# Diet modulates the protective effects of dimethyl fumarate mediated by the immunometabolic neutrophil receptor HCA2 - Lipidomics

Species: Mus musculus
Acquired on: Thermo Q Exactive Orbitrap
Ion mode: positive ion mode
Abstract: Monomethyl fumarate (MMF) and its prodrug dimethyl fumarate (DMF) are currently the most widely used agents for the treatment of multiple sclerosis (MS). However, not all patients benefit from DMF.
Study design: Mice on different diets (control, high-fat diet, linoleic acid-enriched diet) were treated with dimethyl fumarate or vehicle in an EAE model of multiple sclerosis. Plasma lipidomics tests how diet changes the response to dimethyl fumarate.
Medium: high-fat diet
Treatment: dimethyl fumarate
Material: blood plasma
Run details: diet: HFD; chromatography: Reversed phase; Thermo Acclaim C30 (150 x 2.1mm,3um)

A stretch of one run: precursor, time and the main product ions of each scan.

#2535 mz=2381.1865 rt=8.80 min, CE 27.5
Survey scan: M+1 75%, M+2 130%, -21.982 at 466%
184.074 / 999 | 198.090 / 168 | 330.845 / 116 | 621.486 / 863 | 622.495 / 271 | 745.478 / 583 | 804.557 / 274 | 851.051 / 140 | 1225.483 / 149 | 1291.995 / 148.

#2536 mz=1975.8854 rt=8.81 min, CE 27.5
184.074 / 999 | 198.089 / 368 | 478.331 / 420 | 526.329 / 587 | 527.333 / 214 | 802.054 / 207 | 1192.832 / 230 | 1193.325 / 194 | 1421.920 / 143 | 1481.063 / 173.

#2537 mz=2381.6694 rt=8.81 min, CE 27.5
184.074 / 592 | 198.090 / 100 | 599.510 / 129 | 621.487 / 999 | 622.494 / 195 | 647.507 / 187 | 745.481 / 363 | 746.494 / 127 | 804.557 / 475 | 805.560 / 104.

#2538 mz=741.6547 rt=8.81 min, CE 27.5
91.949 / 182 | 91.955 / 136 | 93.084 / 63 | 184.074 / 999 | 185.078 / 349 | 186.079 / 189 | 442.829 / 74 | 635.216 / 78 | 645.092 / 88.

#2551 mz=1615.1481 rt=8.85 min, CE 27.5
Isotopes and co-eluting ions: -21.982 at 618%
125.000 / 35 | 184.074 / 999 | 185.078 / 37 | 198.090 / 19 | 535.169 / 14 | 622.496 / 20 | 782.580 / 15 | 832.584 / 15 | 1044.290 / 15 | 1276.639 / 16.

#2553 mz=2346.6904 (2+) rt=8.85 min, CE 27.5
621.489 / 39 | 622.493 / 21 | 745.483 / 29 | 782.572 / 999 | 783.576 / 214 | 796.592 / 51 | 804.555 / 56 | 805.565 / 22 | 1564.136 / 196 | 1565.139 / 106.

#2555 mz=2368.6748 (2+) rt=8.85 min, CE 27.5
599.508 / 68 | 621.487 / 963 | 622.491 / 198 | 745.481 / 693 | 746.482 / 181 | 782.572 / 126 | 804.554 / 999 | 805.557 / 272 | 1586.112 / 99 | 1587.115 / 49.

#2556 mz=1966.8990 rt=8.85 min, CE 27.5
146.982 / 62 | 184.074 / 999 | 198.090 / 59 | 621.487 / 432 | 622.492 / 146 | 745.480 / 189 | 746.486 / 60 | 782.571 / 62 | 804.554 / 191 | 805.555 / 65.

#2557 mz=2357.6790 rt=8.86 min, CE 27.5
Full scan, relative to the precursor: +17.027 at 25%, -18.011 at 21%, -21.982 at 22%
184.074 / 999 | 185.078 / 47 | 198.089 / 46 | 621.487 / 375 | 622.493 / 105 | 745.479 / 195 | 746.485 / 46 | 782.574 / 80 | 804.554 / 258 | 805.556 / 60.

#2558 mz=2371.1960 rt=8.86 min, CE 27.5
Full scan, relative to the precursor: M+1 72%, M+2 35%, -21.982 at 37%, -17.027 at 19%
184.074 / 999 | 198.090 / 81 | 621.487 / 552 | 622.491 / 350 | 623.495 / 75 | 745.480 / 267 | 746.483 / 159 | 782.574 / 64 | 804.554 / 279 | 805.555 / 174.

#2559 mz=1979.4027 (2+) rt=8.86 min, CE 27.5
621.487 / 999 | 622.491 / 541 | 623.490 / 127 | 745.481 / 630 | 746.483 / 325 | 782.574 / 211 | 804.554 / 935 | 805.557 / 512 | 806.558 / 176 | 830.573 / 109.

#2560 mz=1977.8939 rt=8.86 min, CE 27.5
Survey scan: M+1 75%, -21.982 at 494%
146.982 / 159 | 184.074 / 190 | 198.089 / 68 | 599.507 / 72 | 621.488 / 999 | 622.491 / 244 | 745.480 / 373 | 746.487 / 144 | 804.554 / 336 | 805.555 / 108.

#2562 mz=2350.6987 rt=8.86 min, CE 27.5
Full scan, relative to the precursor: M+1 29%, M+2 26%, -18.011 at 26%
184.074 / 999 | 185.077 / 102 | 186.079 / 28 | 198.091 / 27 | 621.490 / 45 | 622.497 / 36 | 782.558 / 52 | 783.577 / 31 | 784.582 / 38 | 804.559 / 30.

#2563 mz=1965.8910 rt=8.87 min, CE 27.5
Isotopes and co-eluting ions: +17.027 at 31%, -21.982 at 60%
146.982 / 46 | 184.074 / 999 | 185.077 / 36 | 198.090 / 41 | 621.488 / 504 | 622.492 / 70 | 745.479 / 227 | 782.578 / 75 | 804.553 / 234 | 927.557 / 35.

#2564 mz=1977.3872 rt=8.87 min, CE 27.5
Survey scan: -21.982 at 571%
146.982 / 145 | 184.074 / 363 | 198.090 / 98 | 599.507 / 82 | 621.487 / 999 | 622.485 / 136 | 745.479 / 339 | 746.478 / 71 | 804.554 / 335 | 805.567 / 61.

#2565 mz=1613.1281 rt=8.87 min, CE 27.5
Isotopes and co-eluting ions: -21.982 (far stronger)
146.982 / 535 | 184.074 / 549 | 621.487 / 997 | 622.490 / 521 | 647.504 / 999 | 648.508 / 644 | 745.487 / 322 | 771.503 / 304 | 772.499 / 196 | 804.556 / 197.

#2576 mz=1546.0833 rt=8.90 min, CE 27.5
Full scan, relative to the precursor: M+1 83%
125.000 / 32 | 146.982 / 13 | 184.074 / 999 | 185.078 / 56 | 621.484 / 44 | 622.496 / 28 | 745.482 / 19 | 746.490 / 12 | 782.579 / 20 | 783.582 / 21.

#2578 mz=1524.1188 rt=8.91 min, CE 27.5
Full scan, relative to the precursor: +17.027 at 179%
125.000 / 39 | 184.074 / 999 | 782.572 / 25.

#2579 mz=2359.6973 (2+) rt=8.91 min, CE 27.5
621.484 / 365 | 622.493 / 149 | 745.480 / 237 | 746.486 / 172 | 782.573 / 999 | 783.575 / 385 | 804.551 / 559 | 805.555 / 380 | 808.585 / 220 | 1564.138 / 145.

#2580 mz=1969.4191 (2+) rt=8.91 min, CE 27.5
621.488 / 97 | 622.494 / 69 | 782.572 / 999 | 783.574 / 480 | 784.584 / 71 | 804.553 / 88 | 808.589 / 244 | 809.592 / 93 | 1564.131 / 114 | 1565.136 / 122.

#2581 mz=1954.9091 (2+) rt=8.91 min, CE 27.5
621.487 / 67 | 745.481 / 66 | 782.573 / 999 | 783.575 / 297 | 804.554 / 46 | 808.580 / 52 | 1526.484 / 45 | 1564.152 / 155 | 1565.132 / 147 | 2174.834 / 43.

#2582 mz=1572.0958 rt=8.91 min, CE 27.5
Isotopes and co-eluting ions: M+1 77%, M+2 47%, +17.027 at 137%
125.000 / 35 | 184.074 / 999 | 647.501 / 37 | 782.575 / 23 | 808.587 / 14.

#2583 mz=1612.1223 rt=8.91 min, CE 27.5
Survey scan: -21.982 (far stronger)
146.982 / 360 | 198.090 / 82 | 599.508 / 111 | 621.487 / 986 | 625.524 / 90 | 647.504 / 999 | 745.481 / 317 | 771.498 / 296 | 804.554 / 244 | 830.570 / 167.

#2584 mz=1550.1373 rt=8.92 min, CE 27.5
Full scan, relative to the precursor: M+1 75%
125.000 / 23 | 184.074 / 999 | 185.077 / 13 | 808.596 / 24.

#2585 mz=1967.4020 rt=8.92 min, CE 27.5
146.982 / 68 | 184.074 / 999 | 198.089 / 49 | 621.488 / 310 | 622.490 / 119 | 745.480 / 125 | 746.486 / 52 | 782.578 / 46 | 804.551 / 149 | 805.558 / 55.

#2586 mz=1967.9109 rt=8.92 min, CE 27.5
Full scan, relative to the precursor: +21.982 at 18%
146.982 / 33 | 184.074 / 999 | 185.077 / 30 | 198.090 / 47 | 621.486 / 169 | 622.492 / 71 | 745.487 / 62 | 746.483 / 38 | 782.572 / 66 | 804.547 / 75.

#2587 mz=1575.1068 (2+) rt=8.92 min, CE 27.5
599.506 / 154 | 621.489 / 999 | 745.480 / 458 | 782.574 / 500 | 783.574 / 198 | 804.558 / 771 | 1255.218 / 179 | 1838.336 / 154 | 2553.549 / 176 | 2635.207 / 172.

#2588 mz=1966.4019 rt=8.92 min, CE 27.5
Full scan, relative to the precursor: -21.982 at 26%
146.982 / 77 | 184.074 / 999 | 198.090 / 60 | 621.487 / 439 | 621.574 / 45 | 622.495 / 115 | 745.480 / 176 | 804.559 / 187 | 805.555 / 68 | 1197.011 / 45.

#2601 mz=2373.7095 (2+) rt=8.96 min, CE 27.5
621.489 / 328 | 647.503 / 315 | 782.572 / 999 | 783.574 / 590 | 804.558 / 368 | 805.558 / 280 | 808.586 / 704 | 809.582 / 300 | 830.570 / 296 | 831.572 / 264.

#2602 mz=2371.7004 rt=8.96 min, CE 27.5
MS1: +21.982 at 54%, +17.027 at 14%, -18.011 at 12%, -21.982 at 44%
184.074 / 999 | 198.090 / 104 | 597.488 / 107 | 621.488 / 336 | 622.492 / 145 | 647.502 / 209 | 648.504 / 109 | 745.480 / 155 | 780.552 / 85 | 804.555 / 159.

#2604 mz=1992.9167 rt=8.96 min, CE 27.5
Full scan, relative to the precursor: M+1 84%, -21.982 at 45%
146.982 / 239 | 184.074 / 999 | 621.487 / 551 | 622.492 / 251 | 647.504 / 445 | 648.505 / 213 | 745.481 / 167 | 771.496 / 204 | 804.551 / 212 | 830.570 / 145.

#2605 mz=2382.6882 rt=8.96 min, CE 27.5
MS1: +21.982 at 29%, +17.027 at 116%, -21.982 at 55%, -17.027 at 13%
184.074 / 940 | 621.487 / 999 | 622.487 / 274 | 647.503 / 587 | 648.503 / 179 | 745.477 / 428 | 771.494 / 342 | 804.553 / 449 | 805.561 / 167 | 830.571 / 252.

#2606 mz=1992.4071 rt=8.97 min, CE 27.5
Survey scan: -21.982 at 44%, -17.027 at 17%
146.982 / 428 | 184.074 / 999 | 621.487 / 901 | 622.490 / 407 | 647.503 / 861 | 648.507 / 280 | 745.481 / 325 | 771.495 / 297 | 804.557 / 358 | 830.570 / 271.

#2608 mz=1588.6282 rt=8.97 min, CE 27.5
146.982 / 237 | 184.074 / 999 | 597.487 / 189 | 621.487 / 167 | 622.489 / 111 | 647.504 / 295 | 721.479 / 92 | 745.479 / 68 | 771.493 / 88 | 780.551 / 76.

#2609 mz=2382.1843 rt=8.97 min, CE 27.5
184.074 / 999 | 198.089 / 169 | 621.486 / 560 | 622.492 / 121 | 647.506 / 370 | 721.484 / 94 | 745.480 / 203 | 771.497 / 112 | 804.555 / 239 | 830.575 / 156.

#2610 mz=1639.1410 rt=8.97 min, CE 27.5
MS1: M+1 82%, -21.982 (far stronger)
146.982 / 274 | 184.074 / 149 | 647.503 / 999 | 648.506 / 587 | 771.501 / 277 | 772.503 / 204 | 811.516 / 87 | 830.565 / 308 | 831.588 / 184 | 1123.027 / 87.

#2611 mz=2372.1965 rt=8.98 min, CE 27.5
184.074 / 999 | 597.487 / 249 | 621.486 / 345 | 622.491 / 173 | 647.503 / 390 | 648.506 / 151 | 745.482 / 155 | 780.552 / 170 | 804.557 / 145 | 830.570 / 179.

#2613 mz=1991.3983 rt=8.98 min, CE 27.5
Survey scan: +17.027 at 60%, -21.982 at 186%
146.982 / 440 | 184.074 / 999 | 597.483 / 395 | 621.482 / 968 | 622.498 / 273 | 647.505 / 759 | 745.482 / 393 | 771.497 / 212 | 804.555 / 406 | 830.570 / 334.

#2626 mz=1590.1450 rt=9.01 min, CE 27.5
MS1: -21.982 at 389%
125.000 / 30 | 184.074 / 999 | 184.098 / 15 | 185.078 / 52 | 400.191 / 11 | 635.640 / 12 | 648.511 / 12 | 782.560 / 14.

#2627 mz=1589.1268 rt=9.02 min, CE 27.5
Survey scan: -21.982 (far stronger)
146.982 / 294 | 184.074 / 999 | 597.488 / 217 | 598.492 / 125 | 647.503 / 374 | 648.509 / 249 | 721.481 / 131 | 722.484 / 111 | 771.495 / 119 | 772.505 / 102.

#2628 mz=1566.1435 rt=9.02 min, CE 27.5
125.000 / 24 | 184.074 / 999 | 198.090 / 19 | 758.571 / 28 | 808.587 / 24.

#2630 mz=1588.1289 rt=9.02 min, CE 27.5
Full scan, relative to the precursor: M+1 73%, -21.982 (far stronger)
146.982 / 516 | 184.074 / 817 | 575.505 / 133 | 597.488 / 604 | 647.503 / 999 | 721.482 / 235 | 771.498 / 339 | 780.555 / 254 | 830.575 / 212 | 889.476 / 110.

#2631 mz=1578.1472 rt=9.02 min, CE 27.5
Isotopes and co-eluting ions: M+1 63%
125.000 / 28 | 184.074 / 999 | 198.090 / 37 | 336.597 / 25 | 460.158 / 27 | 575.506 / 37 | 589.154 / 32 | 597.484 / 43 | 652.180 / 31 | 819.989 / 36.

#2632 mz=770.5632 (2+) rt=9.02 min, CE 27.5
125.000 / 28 | 184.074 / 999 | 185.078 / 12 | 507.727 / 13 | 770.572 / 14 | 1364.122 / 11.

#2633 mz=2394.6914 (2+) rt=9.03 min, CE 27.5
486.860 / 621 | 712.407 / 722 | 829.402 / 873 | 1325.136 / 864 | 2473.190 / 999 | 3072.589 / 960.

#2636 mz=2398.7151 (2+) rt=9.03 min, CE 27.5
418.544 / 653 | 507.813 / 944 | 605.063 / 745 | 1699.067 / 886 | 3500.139 / 871 | 3640.938 / 881 | 3719.053 / 999.

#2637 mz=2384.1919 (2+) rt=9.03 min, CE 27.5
399.277 / 803 | 625.635 / 999 | 918.409 / 926 | 935.915 / 893.

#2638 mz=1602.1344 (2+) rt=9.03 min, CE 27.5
294.541 / 783 | 362.980 / 721 | 364.539 / 686 | 378.626 / 721 | 791.947 / 852 | 904.930 / 999.

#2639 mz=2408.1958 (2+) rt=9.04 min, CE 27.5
441.793 / 506 | 507.994 / 785 | 861.980 / 648 | 1156.799 / 742 | 1929.104 / 771 | 3021.877 / 999.

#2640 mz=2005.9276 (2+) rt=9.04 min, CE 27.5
347.125 / 591 | 365.159 / 694 | 640.646 / 872 | 669.627 / 803 | 896.936 / 921 | 967.125 / 999 | 1070.073 / 990.

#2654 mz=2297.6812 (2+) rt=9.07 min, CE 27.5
575.505 / 113 | 597.487 / 604 | 598.490 / 232 | 721.480 / 573 | 722.483 / 252 | 758.575 / 91 | 780.554 / 999 | 781.557 / 491 | 782.562 / 103 | 1538.115 / 92.

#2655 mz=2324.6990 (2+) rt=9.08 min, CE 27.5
597.487 / 299 | 598.494 / 149 | 721.480 / 275 | 722.486 / 150 | 758.572 / 999 | 759.572 / 295 | 780.555 / 383 | 781.560 / 352 | 808.587 / 480 | 1566.148 / 193.

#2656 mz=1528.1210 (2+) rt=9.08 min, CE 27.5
502.331 / 252 | 575.505 / 219 | 597.487 / 857 | 598.490 / 297 | 721.481 / 653 | 722.483 / 276 | 758.572 / 466 | 759.572 / 192 | 780.553 / 999 | 781.555 / 406.

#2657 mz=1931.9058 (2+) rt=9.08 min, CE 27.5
575.507 / 134 | 597.486 / 619 | 598.492 / 318 | 721.478 / 623 | 722.481 / 275 | 758.574 / 228 | 780.554 / 999 | 781.558 / 445 | 782.560 / 123 | 830.571 / 125.

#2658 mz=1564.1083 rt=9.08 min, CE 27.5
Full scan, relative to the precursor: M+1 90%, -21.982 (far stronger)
125.000 / 29 | 146.982 / 67 | 184.074 / 999 | 198.089 / 20 | 597.484 / 75 | 623.508 / 39 | 647.510 / 25 | 721.482 / 47 | 780.547 / 47 | 806.575 / 19.

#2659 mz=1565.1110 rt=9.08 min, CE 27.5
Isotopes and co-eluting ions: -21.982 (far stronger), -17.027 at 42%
125.000 / 33 | 146.982 / 41 | 184.074 / 999 | 185.077 / 42 | 198.090 / 19 | 507.714 / 13 | 597.488 / 37 | 598.496 / 18 | 623.508 / 20 | 758.577 / 18.

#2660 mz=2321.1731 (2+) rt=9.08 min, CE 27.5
575.508 / 159 | 597.485 / 599 | 598.489 / 124 | 621.491 / 131 | 721.479 / 504 | 780.555 / 999 | 781.552 / 196 | 909.568 / 114 | 2451.885 / 112 | 4299.848 / 141.

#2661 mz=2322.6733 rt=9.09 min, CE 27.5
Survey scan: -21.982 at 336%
184.074 / 961 | 198.089 / 202 | 575.504 / 242 | 597.487 / 999 | 598.493 / 381 | 647.505 / 202 | 721.478 / 653 | 722.479 / 289 | 780.554 / 909 | 781.556 / 264.

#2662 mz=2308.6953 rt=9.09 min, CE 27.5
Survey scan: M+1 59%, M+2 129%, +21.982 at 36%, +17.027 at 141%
184.074 / 999 | 198.089 / 115 | 502.332 / 90 | 575.508 / 87 | 597.489 / 389 | 621.492 / 128 | 721.482 / 281 | 722.490 / 68 | 758.578 / 134 | 780.554 / 435.

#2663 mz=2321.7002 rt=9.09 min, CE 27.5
184.074 / 739 | 198.089 / 122 | 575.503 / 277 | 597.487 / 999 | 598.494 / 225 | 647.507 / 191 | 721.479 / 686 | 722.485 / 118 | 780.555 / 777 | 781.556 / 193.
